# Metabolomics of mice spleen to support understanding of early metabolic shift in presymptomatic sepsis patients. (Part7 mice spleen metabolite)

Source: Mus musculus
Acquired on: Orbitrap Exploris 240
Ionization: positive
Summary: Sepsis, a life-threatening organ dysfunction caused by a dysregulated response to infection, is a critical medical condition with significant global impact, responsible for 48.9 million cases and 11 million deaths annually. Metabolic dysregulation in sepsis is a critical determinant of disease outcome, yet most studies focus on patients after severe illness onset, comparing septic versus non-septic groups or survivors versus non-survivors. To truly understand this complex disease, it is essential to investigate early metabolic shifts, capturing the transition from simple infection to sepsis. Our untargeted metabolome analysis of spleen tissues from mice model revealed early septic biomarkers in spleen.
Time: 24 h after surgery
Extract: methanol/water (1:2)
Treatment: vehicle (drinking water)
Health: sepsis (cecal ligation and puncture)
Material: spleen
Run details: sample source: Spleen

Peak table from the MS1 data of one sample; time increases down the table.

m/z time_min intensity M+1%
745.415 6.33 2.5e6 -
213.160 6.33 2.3e6 -
700.839 6.33 2.0e6 85
467.562 6.33 1.9e6 64
552.337 6.33 1.9e6 25
132.102 6.33 1.7e6 -
658.690 6.33 1.7e6 86
330.142 6.33 1.5e6 -
496.275 6.33 1.4e6 77
743.456 6.33 1.3e6 107
187.108 6.33 1.2e6 -
185.165 6.33 1.1e6 -
269.126 6.33 1.1e6 -
232.167 6.33 1.1e6 -
497.297 6.33 9.8e5 -
331.095 6.33 9.8e5 -
390.212 6.33 7.7e5 -
538.324 6.33 7.1e5 -
814.438 6.33 6.8e5 -
456.318 6.33 5.8e5 -
465.234 6.33 5.1e5 -
417.234 6.33 4.8e5 -
563.261 6.33 4.4e5 -
617.359 6.33 4.4e5 91
535.321 6.33 4.3e5 -
687.370 6.33 4.1e5 -
548.269 6.33 3.8e5 -
70.065 6.33 3.6e5 -
289.116 6.33 3.2e5 -
607.345 6.33 3.1e5 -
380.218 6.34 3.3e6 -
295.165 6.34 2.9e6 19
381.729 6.34 2.7e6 53
467.286 6.34 2.5e6 -
665.320 6.34 1.9e6 71
781.770 6.34 1.9e6 109
316.223 6.34 1.8e6 -
492.298 6.34 1.8e6 -
452.730 6.34 1.8e6 40
766.110 6.34 1.5e6 138
575.086 6.34 1.4e6 -
527.892 6.34 1.2e6 -
486.569 6.34 1.1e6 72
664.858 6.34 1.0e6 98
574.835 6.34 9.9e5 83
599.376 6.34 9.8e5 39
886.143 6.34 8.8e5 115
338.148 6.34 7.1e5 -
527.692 6.34 5.9e5 -
227.175 6.34 5.7e5 -
528.293 6.34 5.7e5 -
492.800 6.34 5.2e5 -
211.144 6.34 5.2e5 -
909.483 6.34 4.9e5 -
525.328 6.34 4.9e5 -
621.359 6.34 4.4e5 -
598.317 6.34 4.1e5 -
601.392 6.34 3.4e5 -
528.494 6.34 3.0e5 -
557.946 6.35 3.3e6 92
681.121 6.35 3.2e6 108
443.883 6.35 2.1e6 83
353.722 6.35 1.9e6 42
907.825 6.35 1.4e6 142
836.416 6.35 1.3e6 101
665.109 6.35 1.2e6 -
269.095 6.35 1.2e6 -
729.350 6.35 1.1e6 109
259.105 6.35 1.1e6 -
673.093 6.35 8.7e5 64
786.778 6.35 8.0e5 -
691.044 6.35 7.8e5 -
672.842 6.35 6.8e5 115
861.458 6.35 6.2e5 68
330.202 6.35 6.2e5 -
706.437 6.35 5.4e5 -
665.610 6.35 4.6e5 -
586.580 6.35 4.6e5 81
665.386 6.35 3.2e5 -
546.267 6.36 2.9e6 61
574.641 6.36 2.7e6 100
292.129 6.36 2.5e6 -
481.751 6.36 2.2e6 49
397.261 6.36 2.2e6 49
693.831 6.36 2.1e6 87
130.159 6.36 1.9e6 -
199.144 6.36 1.9e6 -
462.890 6.36 1.3e6 89
407.767 6.36 7.6e5 -
385.245 6.36 6.5e5 -
417.217 6.36 6.4e5 -
843.793 6.36 5.8e5 141
633.346 6.36 5.6e5 -
545.297 6.36 5.2e5 -
530.896 6.36 4.7e5 -
844.794 6.36 4.4e5 -
415.194 6.36 4.4e5 -
696.371 6.36 3.8e5 -
630.093 6.36 3.5e5 -
565.298 6.36 3.0e5 -
663.118 6.37 3.3e6 45
662.867 6.37 2.4e6 117
414.872 6.37 2.0e6 -
327.201 6.37 1.6e6 -
621.805 6.37 1.6e6 56
393.213 6.37 1.4e6 21
324.189 6.37 1.3e6 15
699.131 6.37 1.0e6 44
839.120 6.37 8.0e5 131
627.833 6.37 7.1e5 -
698.881 6.37 7.0e5 138
883.487 6.37 5.9e5 163
686.870 6.37 3.9e5 -
319.140 6.38 2.8e6 -
261.127 6.38 1.5e6 -
287.137 6.38 1.3e6 -
657.429 6.38 9.9e5 -
400.255 6.38 9.7e5 -
262.119 6.38 9.6e5 -
728.466 6.38 7.9e5 -
451.211 6.38 5.7e5 -
373.245 6.38 5.5e5 -
757.381 6.39 3.1e6 79
582.775 6.39 2.5e6 64
333.156 6.39 2.4e6 15
650.315 6.39 2.0e6 93
723.732 6.39 2.0e6 106
188.152 6.39 1.4e6 -
483.293 6.39 1.4e6 -
384.549 6.39 1.1e6 58
272.186 6.39 1.0e6 -
433.879 6.39 9.6e5 79
684.876 6.39 9.3e5 49
235.111 6.39 7.1e5 -
366.202 6.39 6.8e5 -
612.828 6.39 6.7e5 65
724.734 6.39 6.5e5 -
530.282 6.39 6.4e5 -
684.625 6.39 6.4e5 124
596.791 6.39 4.9e5 55
748.127 6.39 4.4e5 127
253.164 6.39 4.1e5 -
512.918 6.39 4.1e5 -
348.213 6.39 3.1e5 -
601.569 6.40 1.3e6 40
801.424 6.40 1.3e6 115
601.319 6.40 1.2e6 85
471.301 6.40 8.4e5 -
332.218 6.40 8.0e5 -
736.713 6.40 6.6e5 -
662.361 6.40 5.4e5 -
530.817 6.40 5.0e5 -
548.301 6.40 4.6e5 39
354.200 6.40 4.4e5 -
346.233 6.40 3.6e5 -
677.866 6.40 3.5e5 -
960.515 6.41 2.5e6 157
577.113 6.41 2.2e6 -
413.761 6.41 2.1e6 38
576.912 6.41 2.1e6 -
726.384 6.41 1.8e6 47
202.084 6.41 1.8e6 -
439.266 6.41 1.6e6 -
576.712 6.41 1.6e6 -
583.351 6.41 1.5e6 114
726.634 6.41 1.4e6 -
458.309 6.41 1.4e6 -
121.065 6.41 1.2e6 -
131.049 6.41 1.0e6 -
726.134 6.41 9.5e5 -
756.082 6.41 7.8e5 154
734.369 6.41 7.2e5 -
734.118 6.41 7.1e5 98
577.514 6.41 6.3e5 -
543.961 6.41 5.8e5 70
80.100 6.41 4.9e5 -
188.071 6.41 4.9e5 -
797.384 6.41 4.3e5 -
722.863 6.41 3.9e5 86
425.276 6.41 3.9e5 -
481.211 6.41 3.7e5 -
306.145 6.43 2.5e6 13
149.074 6.43 1.4e6 -
301.119 6.43 1.2e6 -
279.137 6.43 9.1e5 -
285.124 6.43 8.1e5 -
492.246 6.43 3.5e5 -
371.229 6.44 2.6e6 14
412.259 6.44 1.8e6 61
594.022 6.44 1.3e6 -
402.233 6.44 8.2e5 -
635.834 6.44 7.5e5 -
326.207 6.44 5.9e5 -
318.203 6.44 5.1e5 -
705.059 6.44 4.6e5 76
515.233 6.44 3.1e5 -
530.273 6.45 3.2e6 74
317.147 6.45 1.7e6 -
390.740 6.45 1.5e6 39
742.647 6.45 1.2e6 51
